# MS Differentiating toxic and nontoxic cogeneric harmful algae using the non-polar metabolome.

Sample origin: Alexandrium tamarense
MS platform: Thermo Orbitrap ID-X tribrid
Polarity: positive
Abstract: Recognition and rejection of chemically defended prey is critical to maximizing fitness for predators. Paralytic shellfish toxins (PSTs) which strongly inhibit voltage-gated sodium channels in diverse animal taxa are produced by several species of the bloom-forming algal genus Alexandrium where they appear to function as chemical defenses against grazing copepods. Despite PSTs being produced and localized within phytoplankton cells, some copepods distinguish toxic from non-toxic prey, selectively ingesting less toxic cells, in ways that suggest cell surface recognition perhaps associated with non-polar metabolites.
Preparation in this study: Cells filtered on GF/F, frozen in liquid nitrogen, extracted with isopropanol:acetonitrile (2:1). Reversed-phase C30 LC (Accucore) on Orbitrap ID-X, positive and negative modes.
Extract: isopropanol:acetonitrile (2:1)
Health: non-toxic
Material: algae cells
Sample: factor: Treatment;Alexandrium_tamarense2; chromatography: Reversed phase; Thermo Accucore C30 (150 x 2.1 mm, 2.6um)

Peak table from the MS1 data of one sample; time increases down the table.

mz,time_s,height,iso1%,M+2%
1219.909,242,9.0e5,113,38
632.493,242,8.5e5,40,33
744.562,243,2.4e6,39,-
633.507,243,1.4e6,26,-
1143.877,243,1.2e6,84,31
675.534,243,1.2e6,48,-
842.651,243,1.2e6,41,-
808.651,243,1.2e6,45,16
913.586,243,1.2e6,32,-
543.441,243,1.1e6,53,-
660.520,243,9.1e5,64,-
575.503,243,8.5e5,44,-
816.727,243,8.1e5,-,-
760.557,243,6.2e5,-,-
665.475,243,5.7e5,-,-
656.582,243,1.1e6,36,-
658.508,243,1.1e6,53,-
656.525,244,1.0e6,65,-
631.491,244,8.2e5,-,-
640.494,244,1.0e6,41,-
852.635,244,1.0e6,49,-
628.551,244,8.6e5,-,-
590.478,244,6.4e5,51,-
604.494,245,2.5e6,41,-
817.510,245,2.0e6,46,13
1194.818,245,1.1e6,95,43
655.570,245,1.1e6,-,-
840.586,245,9.9e5,68,-
1624.103,245,7.4e5,79,36
760.609,246,3.5e6,47,15
648.520,246,1.8e6,49,-
752.604,246,1.6e6,51,13
1641.130,246,1.3e6,131,53
532.436,246,1.0e6,37,-
1607.077,246,1.0e6,126,67
907.522,246,9.0e5,56,-
591.498,246,7.3e5,43,-
882.634,246,7.0e5,33,-
702.567,246,7.0e5,57,-
674.536,246,3.2e6,45,10
924.692,246,1.2e6,40,13
1111.937,246,5.8e5,74,-
609.509,247,1.8e6,38,-
375.253,247,1.1e6,-,-
676.551,247,1.1e6,44,-
892.578,247,6.6e5,82,-
778.560,247,5.5e5,50,-
746.572,247,5.5e5,50,-
687.499,248,4.8e6,53,10
626.536,248,3.4e6,44,-
1499.046,248,2.6e6,103,49
654.567,248,2.3e6,-,-
669.488,248,2.1e6,39,-
385.274,248,1.2e6,27,-
287.201,248,9.2e5,-,-
173.448,248,6.8e5,-,-
391.284,248,2.7e6,29,-
731.536,248,1.9e6,58,-
359.258,248,1.7e6,23,-
752.544,248,1.4e6,34,-
570.488,248,1.1e6,40,-
725.454,248,9.7e5,46,-
451.462,248,9.0e5,31,-
696.614,248,8.5e5,60,-
679.671,248,5.8e5,51,-
794.578,249,3.1e6,-,-
588.499,249,2.4e6,39,-
1395.971,249,1.5e6,90,56
949.568,249,1.3e6,66,23
692.525,249,8.2e5,48,-
774.603,249,6.3e5,40,30
788.619,249,5.5e5,80,-
708.556,249,1.7e6,52,-
613.483,249,1.1e6,59,-
780.562,249,1.0e6,37,-
173.449,249,7.5e5,-,-
367.336,250,8.9e5,27,-
1482.064,250,8.1e5,84,58
629.475,250,7.4e5,-,-
778.547,250,1.4e6,49,-
652.551,250,8.7e5,52,-
1321.955,250,8.1e5,71,34
624.520,250,7.3e5,52,-
672.520,250,6.7e5,35,-
790.538,251,6.2e5,58,-
800.528,251,1.1e6,47,16
764.625,251,1.0e6,-,-
653.475,252,1.2e6,45,-
425.447,253,3.2e6,-,-
628.494,253,2.4e6,45,-
930.645,253,1.4e6,61,20
512.551,253,1.3e6,37,8
958.677,253,1.1e6,58,21
1000.723,253,1.1e6,70,23
1014.739,253,7.3e5,81,36
526.567,253,6.5e5,43,-
602.478,253,1.8e6,39,7
764.544,253,1.2e6,57,17
780.596,253,7.9e5,30,-
560.467,254,1.4e6,33,-
